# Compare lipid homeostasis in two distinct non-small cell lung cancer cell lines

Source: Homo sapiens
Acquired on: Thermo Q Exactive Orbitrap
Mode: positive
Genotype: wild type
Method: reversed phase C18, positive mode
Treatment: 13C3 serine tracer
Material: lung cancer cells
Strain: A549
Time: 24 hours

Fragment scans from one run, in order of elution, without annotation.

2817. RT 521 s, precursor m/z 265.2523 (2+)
| m/z | abundance |
| ---: | ---: |
| 55.0545 | 9 |
| 57.0700 | 26 |
| 69.0698 | 21 |
| 81.0697 | 13 |
| 83.0854 | 19 |
| 95.0853 | 16 |
| 97.1011 | 18 |
| 109.1009 | 11 |
| 121.1010 | 14 |
| 135.1167 | 13 |
| 149.0231 | 100 |
| 149.1322 | 9 |
| 247.2418 | 20 |
| 265.2520 | 26 |

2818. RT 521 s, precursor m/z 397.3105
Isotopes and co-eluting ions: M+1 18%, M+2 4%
| m/z | abundance |
| ---: | ---: |
| 52.0696 | 20 |
| 57.0701 | 26 |
| 129.0568 | 25 |
| 145.0416 | 44 |
| 163.8356 | 29 |
| 164.9192 | 36 |
| 207.0792 | 28 |
| 379.3128 | 83 |
| 397.3104 | 100 |

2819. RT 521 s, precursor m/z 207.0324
| m/z | abundance |
| ---: | ---: |
| 60.0556 | 93 |
| 75.9666 | 49 |
| 79.0672 | 37 |
| 83.9264 | 42 |
| 83.9318 | 43 |
| 95.0856 | 68 |
| 115.1546 | 48 |
| 149.1319 | 44 |
| 207.0309 | 100 |

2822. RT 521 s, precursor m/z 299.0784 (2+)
| m/z | abundance |
| ---: | ---: |
| 91.0572 | 4 |
| 268.9950 | 3 |
| 283.0479 | 9 |
| 285.0273 | 18 |
| 301.0587 | 100 |

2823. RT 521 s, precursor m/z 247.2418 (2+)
| m/z | abundance |
| ---: | ---: |
| 57.0700 | 100 |
| 67.0544 | 5 |
| 81.0697 | 10 |
| 93.0696 | 7 |
| 95.0853 | 9 |
| 107.0853 | 10 |
| 109.1008 | 6 |
| 121.1008 | 15 |
| 135.1166 | 17 |
| 149.0231 | 34 |
| 149.1324 | 12 |
| 163.1478 | 9 |
| 177.1632 | 5 |
| 247.2415 | 28 |

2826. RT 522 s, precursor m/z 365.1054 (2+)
| m/z | abundance |
| ---: | ---: |
| 57.0700 | 3 |
| 185.0418 | 44 |
| 203.0523 | 97 |
| 365.1047 | 100 |

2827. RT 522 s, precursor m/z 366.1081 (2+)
| m/z | abundance |
| ---: | ---: |
| 54.0330 | 3 |
| 57.0698 | 2 |
| 100.9917 | 3 |
| 123.8141 | 3 |
| 150.0264 | 4 |
| 164.9206 | 3 |
| 185.0418 | 19 |
| 186.0460 | 20 |
| 203.0521 | 49 |
| 204.0558 | 49 |
| 212.1006 | 3 |
| 272.2579 | 3 |
| 338.3592 | 3 |
| 366.1081 | 100 |

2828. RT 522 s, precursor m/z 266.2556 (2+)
| m/z | abundance |
| ---: | ---: |
| 57.0700 | 43 |
| 69.0698 | 49 |
| 81.0697 | 38 |
| 83.0854 | 39 |
| 84.0885 | 23 |
| 95.0853 | 42 |
| 97.1012 | 34 |
| 109.1009 | 28 |
| 135.1166 | 22 |
| 136.1199 | 23 |
| 149.0230 | 75 |
| 150.0264 | 100 |
| 248.2448 | 66 |
| 266.2551 | 92 |

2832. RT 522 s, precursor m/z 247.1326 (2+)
| m/z | abundance |
| ---: | ---: |
| 57.0700 | 100 |
| 67.0542 | 3 |
| 81.0697 | 5 |
| 93.0696 | 4 |
| 95.0854 | 6 |
| 107.0852 | 4 |
| 109.1013 | 4 |
| 121.1010 | 8 |
| 135.1166 | 8 |
| 149.0231 | 30 |
| 149.1324 | 8 |
| 163.1475 | 5 |
| 177.1634 | 4 |
| 191.1805 | 3 |

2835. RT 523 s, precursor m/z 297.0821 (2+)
| m/z | abundance |
| ---: | ---: |
| 73.0468 | 2 |
| 91.0574 | 3 |
| 225.0424 | 2 |
| 266.9984 | 3 |
| 281.0504 | 10 |
| 283.0299 | 21 |
| 299.0611 | 100 |

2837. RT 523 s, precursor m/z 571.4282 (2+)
| m/z | abundance |
| ---: | ---: |
| 85.1009 | 21 |
| 89.0594 | 100 |
| 102.0673 | 15 |
| 120.8559 | 11 |
| 127.7315 | 11 |
| 133.0857 | 79 |
| 160.6020 | 11 |
| 173.0625 | 12 |
| 177.1116 | 22 |
| 214.7685 | 11 |
| 254.6567 | 12 |
| 283.4311 | 12 |
| 1028.0066 | 13 |
| 1055.7178 | 14 |

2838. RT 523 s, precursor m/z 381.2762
| m/z | abundance |
| ---: | ---: |
| 53.9207 | 74 |
| 119.8562 | 78 |
| 201.9657 | 82 |
| 214.9848 | 92 |
| 257.1614 | 91 |
| 271.8859 | 100 |

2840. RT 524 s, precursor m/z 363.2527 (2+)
| m/z | abundance |
| ---: | ---: |
| 57.0700 | 97 |
| 99.1167 | 4 |
| 149.0231 | 100 |
| 167.0334 | 3 |

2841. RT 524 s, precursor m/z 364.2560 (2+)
| m/z | abundance |
| ---: | ---: |
| 57.0700 | 100 |
| 58.0733 | 21 |
| 99.1167 | 4 |
| 149.0230 | 74 |
| 150.0264 | 42 |
| 167.0341 | 3 |

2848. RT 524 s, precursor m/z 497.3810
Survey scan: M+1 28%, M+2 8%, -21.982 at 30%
| m/z | abundance |
| ---: | ---: |
| 76.0392 | 32 |
| 76.0502 | 34 |
| 215.8892 | 38 |
| 234.8700 | 33 |
| 293.2915 | 33 |
| 296.7653 | 44 |
| 308.2943 | 43 |
| 358.1608 | 32 |
| 497.3790 | 100 |

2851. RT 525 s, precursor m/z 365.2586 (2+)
| m/z | abundance |
| ---: | ---: |
| 57.0700 | 8 |
| 58.0734 | 2 |
| 149.0230 | 4 |
| 150.0266 | 5 |
| 151.0276 | 2 |
| 185.0417 | 42 |
| 203.0522 | 100 |

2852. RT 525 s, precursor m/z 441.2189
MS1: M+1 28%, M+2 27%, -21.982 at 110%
| m/z | abundance |
| ---: | ---: |
| 167.8719 | 58 |
| 343.3629 | 65 |
| 441.2157 | 100 |

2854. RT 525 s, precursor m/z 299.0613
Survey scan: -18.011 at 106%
| m/z | abundance |
| ---: | ---: |
| 62.9815 | 8 |
| 73.0468 | 7 |
| 91.0573 | 16 |
| 126.0412 | 6 |
| 210.9296 | 7 |
| 227.0392 | 13 |
| 249.0210 | 6 |
| 267.0170 | 8 |
| 268.9961 | 13 |
| 283.0490 | 40 |
| 285.0280 | 100 |
| 299.0617 | 38 |

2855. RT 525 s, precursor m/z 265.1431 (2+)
| m/z | abundance |
| ---: | ---: |
| 55.0544 | 4 |
| 57.0700 | 20 |
| 67.0542 | 4 |
| 69.0698 | 9 |
| 81.0697 | 6 |
| 83.0854 | 8 |
| 95.0854 | 8 |
| 97.1010 | 6 |
| 109.1009 | 6 |
| 121.1009 | 4 |
| 135.1167 | 5 |
| 149.0231 | 100 |
| 149.1324 | 5 |
| 247.2415 | 10 |

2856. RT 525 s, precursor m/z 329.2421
| m/z | abundance |
| ---: | ---: |
| 98.9841 | 100 |
| 121.9455 | 6 |
| 140.0964 | 6 |
| 146.8290 | 8 |
| 164.9201 | 14 |
| 183.0628 | 14 |
| 197.0785 | 13 |
| 223.2649 | 7 |
| 238.9609 | 6 |
| 255.1207 | 12 |
| 329.2422 | 59 |

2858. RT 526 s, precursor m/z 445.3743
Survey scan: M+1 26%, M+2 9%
| m/z | abundance |
| ---: | ---: |
| 60.0557 | 100 |
| 91.9991 | 3 |
| 129.9905 | 3 |
| 211.8400 | 3 |
| 241.0948 | 4 |
| 290.2466 | 4 |

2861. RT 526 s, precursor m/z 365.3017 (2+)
| m/z | abundance |
| ---: | ---: |
| 57.0700 | 10 |
| 58.0733 | 3 |
| 149.0227 | 5 |
| 150.0264 | 4 |
| 151.0284 | 3 |
| 185.0418 | 45 |
| 203.0522 | 100 |
| 365.3017 | 32 |

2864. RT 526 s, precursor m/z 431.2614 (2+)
| m/z | abundance |
| ---: | ---: |
| 54.8210 | 6 |
| 58.1125 | 7 |
| 60.4563 | 8 |
| 69.0333 | 9 |
| 98.9839 | 100 |
| 162.5479 | 7 |
| 178.2961 | 7 |
| 208.9520 | 10 |
| 247.9917 | 7 |
| 272.5360 | 9 |
| 276.9742 | 8 |
| 281.8878 | 9 |
| 357.5811 | 9 |

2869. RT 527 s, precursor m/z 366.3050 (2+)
| m/z | abundance |
| ---: | ---: |
| 57.0700 | 15 |
| 60.3517 | 6 |
| 62.7588 | 6 |
| 77.4889 | 6 |
| 84.0914 | 6 |
| 151.0279 | 8 |
| 164.9194 | 16 |
| 185.0423 | 51 |
| 186.0452 | 35 |
| 203.0525 | 95 |
| 204.0557 | 100 |
| 273.3959 | 7 |
| 355.5550 | 9 |
| 366.3057 | 66 |

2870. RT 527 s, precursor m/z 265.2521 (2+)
| m/z | abundance |
| ---: | ---: |
| 55.0545 | 2 |
| 57.0700 | 21 |
| 69.0699 | 6 |
| 81.0698 | 5 |
| 83.0854 | 5 |
| 95.0853 | 5 |
| 97.1009 | 4 |
| 109.1009 | 4 |
| 121.1007 | 3 |
| 135.1163 | 3 |
| 149.0231 | 100 |
| 149.1321 | 3 |
| 247.2418 | 6 |
| 265.2518 | 7 |

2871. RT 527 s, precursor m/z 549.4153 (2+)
| m/z | abundance |
| ---: | ---: |
| 89.0595 | 100 |
| 104.9922 | 13 |
| 133.0857 | 75 |
| 144.9117 | 8 |
| 146.0932 | 12 |
| 177.1119 | 23 |
| 191.0026 | 9 |
| 330.4748 | 9 |
| 333.8847 | 10 |
| 351.6608 | 8 |
| 385.2344 | 22 |
| 394.1835 | 9 |
| 871.5099 | 9 |
| 898.6880 | 10 |

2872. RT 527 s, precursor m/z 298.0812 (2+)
| m/z | abundance |
| ---: | ---: |
| 91.0571 | 2 |
| 267.9981 | 4 |
| 282.0507 | 9 |
| 284.0302 | 18 |
| 300.0616 | 100 |

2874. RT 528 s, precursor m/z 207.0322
| m/z | abundance |
| ---: | ---: |
| 57.0380 | 36 |
| 60.0557 | 88 |
| 75.0697 | 40 |
| 138.0591 | 41 |
| 148.9482 | 41 |
| 161.1324 | 40 |
| 189.1625 | 48 |
| 207.0319 | 100 |

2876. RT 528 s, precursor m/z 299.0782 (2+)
| m/z | abundance |
| ---: | ---: |
| 91.0572 | 3 |
| 268.9975 | 4 |
| 283.0471 | 9 |
| 285.0271 | 21 |
| 301.0585 | 100 |

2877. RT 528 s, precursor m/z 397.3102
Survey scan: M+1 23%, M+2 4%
| m/z | abundance |
| ---: | ---: |
| 57.0698 | 28 |
| 85.9216 | 32 |
| 110.9631 | 32 |
| 195.0786 | 41 |
| 272.9853 | 37 |
| 273.0873 | 42 |
| 316.8269 | 35 |
| 332.1850 | 37 |
| 379.3101 | 100 |
| 397.3121 | 82 |
